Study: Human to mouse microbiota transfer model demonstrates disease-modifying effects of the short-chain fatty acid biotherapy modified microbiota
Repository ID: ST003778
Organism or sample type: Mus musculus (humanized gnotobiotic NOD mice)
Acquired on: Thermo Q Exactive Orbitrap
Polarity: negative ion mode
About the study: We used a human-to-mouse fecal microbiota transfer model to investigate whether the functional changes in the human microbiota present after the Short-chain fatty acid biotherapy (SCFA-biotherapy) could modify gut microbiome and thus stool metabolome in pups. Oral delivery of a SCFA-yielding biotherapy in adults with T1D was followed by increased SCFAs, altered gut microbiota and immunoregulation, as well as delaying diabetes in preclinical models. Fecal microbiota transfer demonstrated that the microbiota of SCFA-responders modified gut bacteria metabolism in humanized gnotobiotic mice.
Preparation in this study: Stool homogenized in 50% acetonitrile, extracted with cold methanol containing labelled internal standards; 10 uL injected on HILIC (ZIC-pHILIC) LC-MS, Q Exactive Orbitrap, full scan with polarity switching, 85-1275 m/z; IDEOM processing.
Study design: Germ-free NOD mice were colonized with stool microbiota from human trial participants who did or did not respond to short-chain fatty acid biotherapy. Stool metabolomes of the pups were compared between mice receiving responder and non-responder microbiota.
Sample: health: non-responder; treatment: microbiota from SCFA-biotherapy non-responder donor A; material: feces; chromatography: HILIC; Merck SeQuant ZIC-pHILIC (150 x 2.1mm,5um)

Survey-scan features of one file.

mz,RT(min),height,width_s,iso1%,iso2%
306.1058,13.51,4.6e5,14,-,-
163.0247,13.51,3.2e5,25,-,-
225.0598,13.51,2.5e5,48,-,-
345.1414,13.51,2.4e5,19,-,-
321.1680,13.51,2.4e5,23,-,-
227.0774,13.51,2.0e5,15,-,-
226.0831,13.52,7.7e5,37,-,-
285.1286,13.52,3.2e5,16,-,-
276.1279,13.52,2.5e5,25,-,-
351.0384,13.52,2.4e5,16,-,-
190.0179,13.52,2.2e5,19,-,-
368.1816,13.52,2.1e5,22,-,-
355.1491,13.54,4.6e5,18,36,-
346.0988,13.54,2.2e5,19,-,-
248.0650,13.54,2.0e5,27,-,-
405.1504,13.55,2.2e5,25,-,-
284.1249,13.57,2.2e6,17,-,-
273.1455,13.57,4.2e5,18,-,-
271.1297,13.57,4.0e5,17,-,-
195.0079,13.57,3.6e5,12,-,-
275.1247,13.58,1.9e6,37,-,-
217.0173,13.58,3.0e5,22,-,-
187.0609,13.60,5.7e5,38,-,-
324.1173,13.60,4.7e5,17,-,-
362.1326,13.60,4.6e5,16,18,-
715.4701,13.60,2.3e5,58,-,-
266.0681,13.60,2.2e5,32,-,-
301.1040,13.61,2.1e6,30,12,-
264.1088,13.61,2.1e5,39,-,-
250.0823,13.61,2.1e5,16,-,-
212.0563,13.63,1.2e6,35,-,-
294.0082,13.63,4.9e5,21,-,-
185.0123,13.63,2.2e5,28,-,-
363.1665,13.64,6.0e5,17,-,-
456.1732,13.66,3.1e5,27,-,-
209.0453,13.67,3.9e5,40,-,-
219.0872,13.67,3.5e5,45,-,-
358.0553,13.67,3.4e5,23,-,-
154.0183,13.67,3.2e5,17,-,-
245.0926,13.67,2.7e5,17,-,-
507.2449,13.67,2.1e5,17,-,-
107.0487,13.67,2.1e5,18,-,-
346.0553,13.69,1.5e6,16,-,-
355.1131,13.69,3.7e5,11,-,-
215.0324,13.69,2.2e5,17,-,-
228.0364,13.71,1.3e6,22,-,-
250.0451,13.71,4.8e5,19,-,-
227.0559,13.71,3.5e5,53,-,-
182.9966,13.72,2.4e6,15,5,6
272.0889,13.72,1.1e6,32,-,-
409.1347,13.72,2.8e5,28,-,-
349.0691,13.72,2.2e5,19,-,-
222.0194,13.72,2.2e5,18,-,-
238.0830,13.74,4.1e5,28,-,-
286.1051,13.75,7.3e5,25,-,-
174.0406,13.75,3.6e5,20,-,-
343.7313,13.75,2.2e5,17,89,-
148.0613,13.77,3.2e5,16,-,-
459.1725,13.77,3.2e5,17,-,-
347.0580,13.77,2.4e5,14,-,-
303.0540,13.77,2.0e5,26,-,-
163.0399,13.80,5.2e5,19,-,-
197.0124,13.80,3.6e5,18,-,-
182.0569,13.80,3.5e5,26,-,-
335.0940,13.80,3.0e5,28,-,-
152.0351,13.81,3.1e5,21,-,-
130.0508,13.81,2.0e5,26,-,-
239.1146,13.83,9.7e5,15,11,-
203.1034,13.83,5.0e5,16,-,-
516.1002,13.83,3.9e5,17,54,-
186.0517,13.83,2.1e5,20,-,-
196.0248,13.84,6.2e5,27,-,-
297.0827,13.84,2.7e5,23,-,-
296.0765,13.86,7.3e5,24,-,-
275.0888,13.86,4.5e5,50,-,-
292.0906,13.86,2.0e5,18,-,-
415.1813,13.87,4.9e5,27,-,-
196.0616,13.87,4.3e5,33,-,-
343.0608,13.87,2.8e5,26,-,-
206.9966,13.87,2.3e5,38,-,-
274.0810,13.90,3.1e5,10,-,-
230.0127,13.92,3.9e5,21,-,-
270.1093,13.94,1.3e6,16,-,-
176.0440,13.94,2.3e5,17,-,-
152.0640,13.94,2.3e5,25,-,-
290.0335,13.94,2.1e5,28,-,-
242.1144,13.95,4.6e5,16,-,-
199.0609,13.95,4.2e5,37,-,-
87.0086,13.95,2.2e5,35,-,-
224.0674,13.97,1.0e6,17,-,-
181.0715,13.97,9.1e5,22,-,-
258.0612,13.98,2.1e6,33,-,-
299.1360,13.98,1.0e6,15,-,-
371.1576,13.98,3.1e5,26,-,-
273.9918,13.98,2.4e5,22,-,-
501.0948,14.00,2.3e5,18,-,-
237.0613,14.01,6.2e5,54,-,-
341.1344,14.01,3.3e5,29,-,-
264.0541,14.01,2.2e5,38,-,-
255.0705,14.03,1.0e6,29,-,-
